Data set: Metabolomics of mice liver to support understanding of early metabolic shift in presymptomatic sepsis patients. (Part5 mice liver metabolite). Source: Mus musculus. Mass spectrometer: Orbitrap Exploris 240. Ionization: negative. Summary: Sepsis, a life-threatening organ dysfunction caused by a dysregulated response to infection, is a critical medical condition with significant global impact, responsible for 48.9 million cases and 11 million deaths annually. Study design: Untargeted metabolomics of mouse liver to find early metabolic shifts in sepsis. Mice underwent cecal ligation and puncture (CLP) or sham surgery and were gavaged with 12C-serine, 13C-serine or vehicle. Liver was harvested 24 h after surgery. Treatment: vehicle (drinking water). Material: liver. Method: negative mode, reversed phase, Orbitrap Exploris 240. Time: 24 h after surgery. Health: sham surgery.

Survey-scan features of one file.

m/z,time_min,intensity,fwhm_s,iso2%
225.897,5.74,1.4e6,12,-
215.868,5.74,1.3e6,12,-
135.902,5.74,1.2e6,13,-
125.873,5.74,1.2e6,12,-
217.866,5.74,8.5e5,12,18
127.870,5.74,7.5e5,12,-
207.837,5.74,5.5e5,12,-
205.840,5.74,4.9e5,12,-
227.894,5.74,4.3e5,13,-
244.130,5.74,3.9e5,3,-
137.899,5.74,3.9e5,15,-
306.992,5.79,1.2e6,3,-
342.968,5.79,5.4e5,3,-
258.146,5.79,5.1e5,3,-
344.965,5.79,3.5e5,3,-
308.989,5.79,3.3e5,3,-
218.103,5.80,4.9e6,3,-
332.096,5.80,9.5e5,3,-
271.015,5.80,5.2e5,3,-
343.976,5.80,3.3e5,3,-
308.000,5.80,3.3e5,3,-
88.040,5.80,2.7e5,3,-
219.845,5.84,2.9e5,56,-
187.109,5.85,2.8e5,3,-
201.124,5.87,1.1e6,3,-
231.135,5.89,7.0e5,3,-
229.874,5.89,2.9e5,57,-
146.939,5.90,1.1e6,86,-
229.156,5.95,4.2e5,4,-
172.991,5.95,3.7e5,4,-
259.130,5.99,1.0e6,3,-
245.114,6.02,3.3e5,3,-
227.104,6.02,3.3e5,3,-
251.104,6.07,5.2e5,3,-
278.115,6.09,2.9e5,3,-
125.873,6.10,9.2e5,29,-
261.128,6.13,2.5e5,3,-
203.082,6.16,2.3e5,3,-
68.996,6.17,1.1e6,46,-
229.156,6.17,6.3e5,3,-
126.881,6.18,3.9e5,44,65
160.842,6.19,6.9e5,87,-
162.839,6.20,6.3e5,85,-
235.109,6.20,5.6e5,3,-
265.119,6.20,4.8e5,3,-
293.114,6.26,3.5e5,3,-
145.931,6.27,1.0e6,28,-
229.156,6.32,2.9e6,3,-
374.078,6.32,5.5e5,3,-
364.049,6.32,4.5e5,3,-
170.871,6.32,3.5e5,86,-
102.949,6.32,3.5e5,131,-
354.020,6.32,2.2e5,3,-
183.848,6.37,3.7e5,53,-
185.845,6.37,2.2e5,54,-
100.934,6.44,2.6e5,23,-
178.051,6.45,4.0e5,3,-
293.151,6.45,3.7e5,3,-
232.119,6.46,5.0e5,3,-
367.013,6.46,4.2e5,3,-
356.984,6.46,2.7e5,3,-
155.874,6.46,2.6e5,97,-
146.082,6.46,2.6e5,3,-
243.171,6.48,4.4e5,3,-
172.868,6.48,2.5e5,88,-
261.128,6.50,4.2e5,3,-
263.140,6.53,1.7e6,3,-
68.996,6.53,1.5e6,10,-
230.997,6.53,7.8e5,3,-
408.062,6.53,2.4e5,3,-
125.873,6.59,6.2e5,23,-
243.171,6.61,1.3e6,3,-
388.094,6.61,2.8e5,3,-
378.065,6.61,2.2e5,3,-
126.881,6.63,3.4e5,30,-
211.918,6.68,3.5e5,46,-
243.171,6.69,1.6e6,3,-
388.094,6.69,3.8e5,3,-
378.065,6.69,3.1e5,3,-
129.936,6.69,2.4e5,11,-
330.203,6.71,3.8e5,3,-
136.910,6.72,3.9e5,83,-
879.446,6.76,2.7e5,3,-
243.135,6.76,2.5e5,3,-
277.156,6.77,1.2e6,3,-
422.078,6.77,3.2e5,3,-
412.049,6.77,2.2e5,3,-
726.318,6.83,3.2e5,3,-
277.156,6.85,1.1e6,5,-
186.114,6.85,5.3e5,3,-
422.078,6.85,2.5e5,4,-
100.934,6.86,5.8e5,3,-
145.931,6.87,1.0e6,14,-
662.289,6.87,2.2e5,3,-
68.996,6.88,1.5e6,18,-
739.845,6.88,3.0e5,3,-
357.214,6.91,3.7e5,3,-
357.128,6.91,2.7e5,3,-
289.141,6.91,2.4e5,3,-
311.140,6.93,2.5e5,3,-
68.996,6.95,1.5e6,8,-
538.198,6.95,3.4e5,3,-
384.175,6.96,2.3e5,3,-
171.066,7.00,4.3e5,3,-
173.082,7.02,5.4e5,3,-
100.934,7.03,7.6e5,3,-
68.996,7.08,1.5e6,8,-
100.934,7.08,6.4e5,3,-
145.931,7.09,1.1e6,19,-
656.295,7.12,6.8e5,3,-
578.279,7.12,3.8e5,3,36
605.298,7.12,3.6e5,3,-
588.308,7.12,2.3e5,3,-
601.285,7.12,2.2e5,3,-
542.302,7.13,2.3e5,3,-
125.873,7.15,2.6e5,9,-
146.939,7.17,1.1e6,39,-
470.249,7.17,5.6e5,3,-
356.255,7.18,8.8e5,3,-
239.092,7.19,3.2e5,3,-
68.996,7.22,1.6e6,6,-
146.939,7.23,1.0e6,17,-
298.943,7.24,3.5e6,3,5
138.020,7.24,8.8e5,3,-
211.098,7.24,2.7e5,5,-
309.963,7.27,3.4e5,3,-
187.098,7.29,3.5e6,3,-
223.028,7.29,3.2e5,3,-
68.996,7.33,1.5e6,8,-
171.103,7.33,9.6e5,3,-
214.145,7.36,2.8e5,3,-
231.124,7.37,3.6e5,3,-
344.219,7.38,1.2e6,3,2
412.207,7.38,1.0e6,3,3
298.214,7.38,7.4e5,3,-
361.209,7.38,7.3e5,3,-
334.190,7.38,4.8e5,3,34
253.192,7.38,4.5e5,3,-
236.096,7.39,3.4e5,3,-
223.028,7.40,3.3e5,3,-
287.198,7.42,3.5e5,3,-
309.101,7.44,3.7e5,3,-
146.939,7.49,9.0e5,3,-
165.979,7.49,2.5e5,3,-
201.113,7.51,4.1e5,3,-
68.996,7.55,1.4e6,8,-
228.160,7.56,3.0e5,3,-
146.939,7.57,9.8e5,5,-
68.996,7.58,1.5e6,3,-
100.934,7.61,1.2e6,8,-
145.931,7.61,9.7e5,6,-
309.101,7.63,3.4e5,3,-
68.996,7.67,1.6e6,7,-
299.198,7.67,3.9e5,3,-
215.129,7.68,3.7e5,3,-
431.229,7.68,2.2e5,3,-
100.934,7.70,1.3e6,6,-
242.176,7.73,2.4e6,3,-
413.975,7.74,5.1e5,3,13
297.047,7.74,4.1e5,3,-
100.934,7.75,1.2e6,2,-
383.982,7.83,3.3e6,3,10
373.953,7.83,1.2e6,3,42
396.959,7.83,2.8e5,3,-
100.934,7.85,1.3e6,12,-
472.834,7.87,5.2e5,81,-
68.996,7.89,1.6e6,48,-
394.890,7.95,4.8e5,81,-
293.176,7.97,7.6e5,3,-
428.070,7.97,2.2e5,3,-
207.139,8.01,8.2e5,3,-
239.129,8.01,3.0e5,3,-
100.934,8.02,1.5e6,7,-
129.936,8.02,6.9e5,49,-
331.249,8.02,2.4e5,3,-
540.821,8.08,2.2e5,81,-
380.015,8.11,3.0e5,3,-
390.044,8.11,3.0e5,3,-
100.934,8.19,1.3e6,7,-
201.889,8.19,3.8e5,63,-
194.082,8.23,3.3e5,3,-
145.931,8.27,2.1e6,38,-
100.934,8.27,1.1e6,7,-
458.001,8.28,1.9e6,3,15
447.972,8.28,6.7e5,3,45
192.993,8.29,4.0e5,63,-
145.931,8.33,1.9e6,3,-
235.926,8.35,2.8e6,64,-
135.902,8.35,2.3e6,60,30
225.897,8.35,2.2e6,58,-
221.947,8.35,2.0e6,61,-
125.873,8.35,1.3e6,57,-
177.957,8.35,8.9e5,60,-
217.866,8.35,8.1e5,60,-
167.928,8.35,7.3e5,57,-
224.895,8.35,4.9e5,57,-
234.924,8.35,4.4e5,60,-
213.915,8.35,3.8e5,57,-
148.879,8.35,3.5e5,57,-
248.904,8.35,2.8e5,57,-
101.941,8.35,2.7e5,61,-
352.853,8.35,2.6e5,14,-
169.925,8.35,2.2e5,59,-
211.918,8.36,1.2e6,63,-
227.894,8.36,6.4e5,60,-
193.877,8.40,2.7e5,62,-
343.260,8.41,2.6e5,3,-
239.067,8.47,4.1e5,3,-
205.840,8.47,2.3e5,57,-
265.148,8.51,4.1e6,3,5
100.934,8.51,7.2e5,5,-
203.886,8.52,2.4e5,59,-
100.934,8.53,1.4e6,3,-
215.868,8.53,1.2e6,59,-
127.870,8.53,8.6e5,49,-
207.837,8.53,2.7e5,54,-
289.934,8.53,2.7e5,49,-
326.830,8.55,3.3e5,72,-
238.875,8.55,3.1e5,55,-
297.153,8.56,2.1e6,9,4
307.856,8.59,2.8e5,65,-
100.934,8.61,1.6e6,7,-
127.870,8.68,7.0e5,8,-
313.238,8.69,2.4e5,3,-
203.906,8.70,3.0e5,66,-
206.973,8.74,1.0e6,63,-
68.996,8.76,1.5e6,7,-
100.934,8.79,1.5e6,6,-
102.949,8.79,4.4e5,167,-
112.986,8.80,5.7e6,8,-
823.618,8.80,3.9e6,3,18
68.996,8.80,2.5e6,7,-
474.301,8.80,1.6e6,3,-
845.600,8.80,1.2e6,3,18
202.079,8.80,1.1e6,4,-
547.281,8.80,7.2e5,5,-
470.288,8.80,6.4e5,3,-
540.234,8.80,4.3e5,3,-
657.161,8.80,4.2e5,5,29
912.507,8.80,3.8e5,3,-
130.944,8.80,2.7e5,44,-
456.304,8.80,2.4e5,3,-
410.299,8.80,2.3e5,3,-
615.268,8.80,2.3e5,5,-
411.305,8.81,2.8e7,3,4
457.311,8.81,2.4e7,3,5
525.299,8.81,3.0e6,3,7
479.293,8.81,2.4e6,4,5
311.169,8.81,1.7e6,5,-
447.282,8.81,1.6e6,3,27
511.230,8.81,1.0e6,4,7
723.482,8.81,9.1e5,3,-
876.530,8.81,7.2e5,3,25
625.223,8.81,5.3e5,5,27
536.171,8.81,4.7e5,5,57
552.234,8.81,4.6e5,3,33
132.868,8.81,3.7e5,201,-
579.218,8.81,3.6e5,5,-
913.511,8.81,3.6e5,3,33
923.544,8.81,3.3e5,3,-
693.211,8.81,3.1e5,5,27
559.237,8.81,3.0e5,4,26
541.264,8.81,2.9e5,5,-
421.227,8.81,2.7e5,5,-
913.587,8.81,2.3e5,3,-
556.228,8.82,1.8e6,5,16
546.199,8.82,7.7e5,5,31
299.919,8.82,5.9e5,7,-
721.487,8.82,3.2e5,3,-
309.174,8.85,4.4e6,3,2
100.934,8.86,2.5e6,3,-
529.802,8.89,3.6e5,3,-
532.020,8.93,1.4e6,4,22
521.991,8.93,4.6e5,4,51
311.169,8.95,4.2e6,7,4
379.156,8.95,2.5e5,7,-
68.996,8.97,1.3e6,4,-
353.200,9.05,2.1e6,4,4
68.996,9.06,1.7e6,7,-
436.132,9.08,7.6e5,5,31
393.249,9.08,4.0e5,5,-
472.109,9.08,4.0e5,5,76
446.161,9.09,6.9e5,5,-
100.934,9.11,1.3e6,10,-
68.996,9.13,1.3e6,3,-
421.227,9.17,4.1e6,4,3
397.227,9.19,1.1e6,4,4
100.934,9.20,8.9e5,7,-
68.996,9.26,1.8e6,8,-
398.072,9.26,4.5e5,4,62
408.101,9.26,3.6e5,4,27
441.253,9.27,8.1e5,4,-
100.934,9.34,4.1e6,3,-
145.931,9.34,3.8e6,47,-
529.802,9.34,1.2e6,3,-
352.853,9.34,1.2e6,3,-
144.923,9.34,1.1e6,3,-
200.859,9.34,7.5e5,3,-
485.279,9.34,5.0e5,3,-
101.934,9.34,4.6e5,3,-
515.823,9.34,4.0e5,4,-
338.874,9.34,3.3e5,3,-
115.921,9.34,3.0e5,3,-
293.179,9.40,1.7e6,4,6
529.305,9.41,3.1e5,4,-
100.934,9.42,1.6e6,9,-
529.803,9.42,4.7e5,3,-
325.184,9.44,4.6e6,7,4
393.172,9.44,2.9e5,8,-
573.332,9.48,2.3e5,4,-
352.853,9.49,4.7e5,3,-
529.802,9.49,4.1e5,3,-
68.996,9.52,1.5e6,3,-
100.934,9.54,8.2e5,5,-
68.996,9.59,1.3e6,14,-
100.934,9.64,2.7e6,5,-
145.931,9.68,3.1e6,9,-
529.803,9.68,8.1e5,3,-
352.853,9.68,6.7e5,5,-
200.859,9.68,3.8e5,3,-
515.823,9.68,3.2e5,3,-
338.874,9.68,2.3e5,3,-
123.902,9.77,2.4e5,127,-
100.934,9.87,2.8e6,3,-
68.996,9.87,1.3e6,7,-
529.802,9.87,1.0e6,3,-
352.853,9.87,8.5e5,3,-
200.859,9.87,6.3e5,3,-
515.823,9.87,3.7e5,3,-
100.934,9.93,1.5e6,9,-
337.206,9.93,6.0e5,4,-
606.039,9.98,4.4e5,4,28
339.200,10.02,1.9e6,6,4
564.331,10.03,4.0e5,5,-
68.996,10.04,1.5e6,7,-
328.098,10.05,2.5e5,5,-
100.934,10.08,8.8e5,6,-
100.934,10.20,8.4e5,7,-
381.232,10.25,4.0e5,4,-
129.936,10.28,9.9e5,75,-
145.931,10.32,3.0e6,64,-
100.934,10.32,2.3e6,7,-
529.802,10.32,6.4e5,3,-
352.853,10.32,4.7e5,3,-
200.859,10.32,2.4e5,4,-
100.934,10.43,1.8e6,4,-
425.258,10.46,2.3e5,5,-
100.934,10.51,1.6e6,5,-
68.996,10.58,1.2e6,9,-
529.802,10.67,4.2e5,3,-
68.996,10.75,1.3e6,14,-
100.934,10.81,3.4e6,3,-
529.803,10.81,4.7e5,3,-
101.934,10.81,3.9e5,3,-
200.859,10.81,3.1e5,4,-
115.921,10.81,2.2e5,4,-
352.853,10.87,5.0e5,3,-
529.802,10.87,4.4e5,3,-
68.996,10.96,1.3e6,8,-
102.949,11.01,4.1e5,60,-
125.873,11.09,1.4e6,143,-
68.996,11.20,1.3e6,11,-
145.931,11.31,3.3e6,45,-
135.902,11.31,2.8e6,237,-
123.902,11.31,2.4e5,97,-
102.949,11.57,4.0e5,11,-
125.873,11.61,1.4e6,94,-
101.934,11.61,3.0e5,3,-
145.931,11.78,3.1e6,30,-
102.949,11.99,3.5e5,6,-
102.949,12.05,4.2e5,10,-
68.996,12.06,1.3e6,98,-
145.931,12.15,2.9e6,6,-
100.934,12.16,2.8e6,4,-
529.802,12.16,8.0e5,3,-
200.859,12.16,6.1e5,4,-
352.853,12.16,4.8e5,3,-
515.822,12.16,2.7e5,3,-
102.949,12.20,3.7e5,6,-
145.931,12.23,2.7e6,5,-
102.949,12.29,3.6e5,5,-
102.949,12.41,3.9e5,71,-
145.931,12.45,2.9e6,19,-
112.986,12.75,2.7e6,39,-
135.902,12.86,2.5e6,8,-
125.873,12.93,1.5e6,20,-
112.986,13.01,2.8e6,15,-
454.135,13.01,3.5e5,7,63
464.164,13.01,2.9e5,7,30
125.873,13.27,1.5e6,26,-
125.873,13.61,1.4e6,11,-
200.859,13.79,5.6e5,3,-
200.859,13.89,8.7e5,3,-
529.803,13.89,4.8e5,3,-
135.902,14.10,3.2e6,114,-
200.859,14.10,5.2e5,2,-
123.902,14.10,2.7e5,142,-
125.873,14.11,1.6e6,29,-
100.934,14.18,3.2e6,3,-
529.803,14.18,7.3e5,3,-
